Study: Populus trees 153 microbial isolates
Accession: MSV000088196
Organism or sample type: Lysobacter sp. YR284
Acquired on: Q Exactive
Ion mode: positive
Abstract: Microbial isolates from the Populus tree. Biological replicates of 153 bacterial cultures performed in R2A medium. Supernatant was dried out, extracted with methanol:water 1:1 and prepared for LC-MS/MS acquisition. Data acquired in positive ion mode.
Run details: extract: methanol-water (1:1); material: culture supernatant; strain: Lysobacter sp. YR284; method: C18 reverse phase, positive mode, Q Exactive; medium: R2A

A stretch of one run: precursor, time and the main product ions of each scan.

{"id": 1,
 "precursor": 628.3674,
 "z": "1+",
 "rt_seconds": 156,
 "peaks": [[211.1444, 1000], [401.2399, 908], [183.1494, 814], [312.1922, 378], [191.1028, 332], [200.1396, 315], [383.2292, 236], [325.1883, 103], [228.1349, 98], [402.2438, 89], [233.1286, 62], [294.1816, 58], [212.1475, 57], [215.1394, 45], [212.1029, 44], [184.1528, 41], [286.1761, 36], [184.1080, 36], [185.0923, 36], [140.0706, 35], [110.0713, 33]]}

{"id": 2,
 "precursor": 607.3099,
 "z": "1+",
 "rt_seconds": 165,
 "peaks": [[263.1394, 1000], [350.1715, 192], [240.1345, 175], [185.0923, 110], [187.1079, 103], [264.1432, 89], [345.1774, 89], [157.0975, 65], [327.1667, 53], [166.0865, 37], [159.0768, 36], [120.0810, 34], [282.1448, 31], [300.1566, 31]]}

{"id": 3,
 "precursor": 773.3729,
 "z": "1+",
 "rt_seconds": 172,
 "peaks": [[378.1663, 1000], [136.0758, 386], [442.1613, 328], [279.0977, 308], [235.1444, 266], [392.1818, 248], [263.1392, 239], [513.2348, 226], [277.1547, 183], [251.1028, 152], [249.1604, 129], [491.2511, 104], [379.1695, 78], [446.2285, 78], [541.2291, 71], [215.1390, 69], [233.1496, 66], [555.2446, 64], [496.2067, 63], [331.2022, 63], [527.2511, 61], [376.2231, 56], [378.2035, 53], [213.1591, 52], [493.2305, 51], [414.1655, 41], [303.2070, 39], [443.1652, 39], [185.1648, 38]]}

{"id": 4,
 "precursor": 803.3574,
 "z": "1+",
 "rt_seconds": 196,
 "peaks": [[159.0919, 1000], [187.1079, 604], [389.1460, 596], [415.1980, 274], [398.1717, 196], [302.1349, 173], [371.1356, 142], [502.2303, 125], [187.0869, 124], [617.2574, 98], [272.1759, 90], [300.1708, 82], [390.1494, 72], [456.2242, 59], [213.0872, 58], [160.0951, 55], [380.1612, 52], [203.0664, 48], [302.1142, 47], [185.0925, 43], [504.1731, 41], [474.2358, 40], [130.0653, 40], [599.2473, 36], [416.2014, 35], [353.1246, 34]]}

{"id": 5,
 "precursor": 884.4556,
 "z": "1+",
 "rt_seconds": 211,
 "peaks": [[725.3664, 1000], [640.2772, 854], [612.2822, 694], [527.1927, 379], [555.1882, 309], [726.3696, 277], [679.3613, 242], [641.2804, 192], [753.3612, 183], [662.3349, 138], [613.2857, 136], [577.2459, 133], [668.2719, 116], [838.4503, 108], [584.2872, 104], [681.3781, 91], [596.2914, 80], [708.3463, 79], [707.3564, 77], [594.2727, 69], [680.3616, 58], [595.2552, 57], [754.3651, 55], [690.3280, 51], [528.1936, 50], [509.1833, 46], [499.1977, 46], [556.1909, 42], [623.2498, 38], [839.4519, 33], [567.2588, 33]]}

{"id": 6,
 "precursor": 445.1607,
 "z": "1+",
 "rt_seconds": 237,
 "peaks": [[445.1623, 1000], [304.1073, 308], [103.7917, 67], [146.7506, 67], [129.3187, 66], [120.8067, 59], [119.8763, 58], [121.3379, 58], [109.4457, 53]]}

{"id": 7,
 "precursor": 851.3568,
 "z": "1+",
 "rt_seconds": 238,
 "peaks": [[445.1563, 1000], [383.1534, 484], [463.1643, 471], [401.1642, 448], [427.1432, 219], [365.1426, 219], [261.1165, 158], [446.1599, 114], [305.1064, 88], [419.1745, 62], [339.1633, 56], [429.1889, 56], [464.1677, 55], [357.1739, 54], [486.1804, 52], [402.1676, 49], [271.1011, 49], [384.1565, 47], [715.6885, 44], [279.1273, 40], [265.0751, 36], [409.1319, 34], [223.0640, 33], [424.1784, 30]]}

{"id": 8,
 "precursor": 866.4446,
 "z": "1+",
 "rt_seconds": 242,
 "peaks": [[481.1877, 1000], [594.2720, 656], [622.2670, 471], [566.2776, 247], [425.1979, 243], [482.1907, 170], [577.2449, 169], [549.2501, 156], [595.2745, 152], [623.2698, 134], [707.3571, 115], [605.2397, 89], [453.1930, 86], [464.1606, 82], [679.3601, 77], [538.2827, 67], [396.1714, 52], [443.1150, 45], [437.1978, 43], [567.2822, 43], [578.2466, 42], [550.2817, 32], [381.1151, 31], [680.3603, 30]]}

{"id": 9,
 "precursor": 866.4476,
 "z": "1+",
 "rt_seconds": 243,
 "peaks": [[481.1876, 1000], [594.2719, 617], [622.2673, 461], [425.1979, 291], [566.2766, 244], [549.2504, 149], [482.1911, 146], [577.2458, 140], [707.3566, 139], [623.2684, 101], [595.2731, 99], [679.3614, 96], [538.2813, 86], [453.1918, 73], [605.2391, 62], [464.1609, 59], [396.1703, 53], [437.1972, 40], [398.1859, 39], [521.2553, 38], [550.2823, 37], [426.2006, 35]]}

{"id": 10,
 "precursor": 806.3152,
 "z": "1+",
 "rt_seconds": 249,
 "peaks": [[442.1881, 1000], [498.1779, 993], [470.1829, 596], [145.0762, 593], [452.1720, 575], [407.1509, 371], [247.1444, 354], [410.1832, 299], [426.1927, 255], [257.1287, 246], [277.1339, 231], [280.1083, 226], [297.1353, 224], [481.1492, 181], [286.1190, 176], [435.1457, 175], [244.1082, 172], [454.1882, 166], [499.1811, 166], [392.1720, 155], [185.0711, 154], [443.1890, 146], [359.1506, 145], [282.1237, 136], [291.1344, 131], [288.1020, 122], [285.1240, 120], [471.1847, 120], [453.1506, 116], [266.1292, 113], [269.0919, 107], [371.1511, 105], [303.1454, 102], [480.1681, 101], [424.1768, 98], [314.1498, 98]]}

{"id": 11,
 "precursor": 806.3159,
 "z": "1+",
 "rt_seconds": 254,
 "peaks": [[498.1778, 1000], [442.1881, 830], [470.1826, 624], [145.0762, 498], [452.1721, 475], [407.1512, 347], [410.1826, 298], [247.1446, 281], [277.1342, 253], [257.1288, 239], [499.1800, 236], [297.1353, 201], [244.1080, 187], [426.1927, 184], [392.1723, 180], [280.1084, 179], [435.1457, 159], [185.0710, 143], [480.1672, 142], [286.1188, 137], [371.1503, 128], [454.1873, 127], [471.1851, 123], [453.1563, 111], [359.1503, 108], [288.1016, 106], [282.1241, 104], [273.1238, 104], [554.2394, 100], [266.1285, 99], [269.0924, 99], [274.1187, 97], [425.1610, 96], [463.1401, 93], [285.1236, 92], [431.2091, 85]]}

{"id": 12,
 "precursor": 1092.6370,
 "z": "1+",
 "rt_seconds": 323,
 "peaks": [[618.3503, 1000], [731.4347, 833], [134.0965, 524], [376.2234, 503], [358.2132, 335], [489.3076, 326], [245.1288, 208], [461.3130, 191], [404.2184, 166], [619.3536, 156], [356.2185, 145], [263.1390, 135], [732.4382, 126], [862.4726, 119], [600.3398, 100], [590.3527, 86], [243.1349, 78], [703.4392, 76], [487.2578, 67], [469.3026, 66], [227.1755, 65], [572.3445, 65], [377.2271, 54], [199.1806, 47], [713.4235, 45], [786.4748, 45], [517.3027, 43], [215.1389, 37], [863.4732, 36], [490.3116, 36], [135.0999, 36], [406.2158, 35], [275.1754, 34], [235.1445, 33], [582.3304, 32]]}

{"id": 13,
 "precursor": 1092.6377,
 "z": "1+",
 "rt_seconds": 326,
 "peaks": [[618.3504, 1000], [731.4349, 616], [376.2235, 558], [134.0964, 467], [358.2128, 334], [489.3081, 282], [245.1285, 213], [404.2177, 189], [263.1394, 180], [461.3124, 149], [732.4363, 138], [600.3387, 123], [356.2178, 94], [590.3546, 87], [619.3532, 83], [713.4209, 80], [862.4703, 79], [469.3021, 68], [374.1755, 61], [227.1755, 57], [235.1447, 55], [243.1347, 47], [199.1805, 47], [156.1432, 41], [275.1766, 40], [406.2178, 40], [291.1356, 39], [465.1538, 39], [562.4744, 38], [310.1300, 37], [113.0215, 37]]}

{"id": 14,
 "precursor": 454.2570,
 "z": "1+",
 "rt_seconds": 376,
 "peaks": [[282.2430, 1000], [264.2325, 134], [283.2464, 129]]}

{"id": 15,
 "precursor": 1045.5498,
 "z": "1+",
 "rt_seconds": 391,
 "peaks": [[535.2782, 1000], [533.2628, 657], [515.2522, 608], [516.2555, 302], [534.2662, 299], [536.2816, 182], [517.2659, 172], [489.2732, 108], [390.2413, 50], [490.2762, 47], [497.2422, 37]]}

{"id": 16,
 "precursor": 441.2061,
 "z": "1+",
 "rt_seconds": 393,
 "peaks": [[269.0230, 1000], [287.0336, 161], [441.2061, 145], [236.0431, 85], [270.0265, 71], [132.0116, 60]]}

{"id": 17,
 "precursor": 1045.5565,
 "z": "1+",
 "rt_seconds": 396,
 "peaks": [[535.2783, 1000], [533.2628, 666], [515.2523, 571], [534.2655, 254], [516.2550, 245], [517.2672, 172], [536.2817, 138], [489.2740, 90], [497.2415, 48], [390.2414, 44], [490.2758, 34]]}

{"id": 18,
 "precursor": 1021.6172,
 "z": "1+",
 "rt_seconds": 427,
 "peaks": [[493.3064, 1000], [511.3167, 649], [475.2958, 577], [153.1025, 422], [493.2699, 281], [475.2598, 274], [420.2173, 209], [197.0924, 188], [207.1131, 185], [457.2853, 177], [494.3093, 175], [402.2071, 142], [512.3207, 130], [195.1127, 111], [392.2224, 110], [281.1905, 110], [476.2977, 105], [253.1951, 94], [491.2911, 91], [458.2336, 90], [323.2010, 77], [279.1750, 76], [511.2802, 70], [295.2057, 67], [494.2730, 64], [251.1799, 60], [447.3008, 55], [440.2582, 49], [444.2541, 48], [178.0865, 47], [492.2930, 46], [227.1433, 45], [509.3006, 45], [430.2372, 44], [473.2801, 43], [229.1590, 42]]}

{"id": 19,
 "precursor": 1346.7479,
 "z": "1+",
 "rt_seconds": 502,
 "peaks": [[1346.7443, 1000], [977.4901, 198], [821.3744, 196], [1133.6041, 135], [214.1436, 107], [1130.6449, 63], [1116.6229, 54], [1313.1600, 45], [215.1469, 44], [883.2595, 44], [232.1546, 44], [948.6393, 44], [140.1153, 41], [592.2964, 41], [326.2244, 39], [621.7599, 36], [312.2055, 36], [224.9156, 32]]}

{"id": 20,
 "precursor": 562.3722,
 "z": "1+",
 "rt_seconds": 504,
 "peaks": [[562.3719, 1000], [406.2567, 292], [250.1416, 204], [335.2195, 68], [407.2604, 42], [251.1454, 13], [123.0805, 11]]}

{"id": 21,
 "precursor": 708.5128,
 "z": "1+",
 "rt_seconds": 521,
 "peaks": [[551.3289, 1000], [607.3918, 653], [495.2664, 647], [552.3323, 209], [608.3953, 165], [663.4543, 163], [496.2697, 101], [664.4583, 49], [439.2034, 49]]}

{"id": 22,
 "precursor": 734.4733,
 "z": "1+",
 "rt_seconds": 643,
 "peaks": [[734.4720, 1000], [167.9800, 119], [478.2314, 113], [413.2071, 94], [226.9519, 72], [691.4301, 45], [480.2468, 39], [185.9908, 39], [415.2227, 31], [301.2116, 21], [435.1885, 19], [593.5502, 17], [299.1965, 15], [191.0294, 13], [158.9644, 13], [456.2485, 10], [414.2096, 10], [592.5381, 10], [692.4331, 10], [124.9377, 10], [479.2340, 9], [327.0048, 8], [437.2032, 5]]}
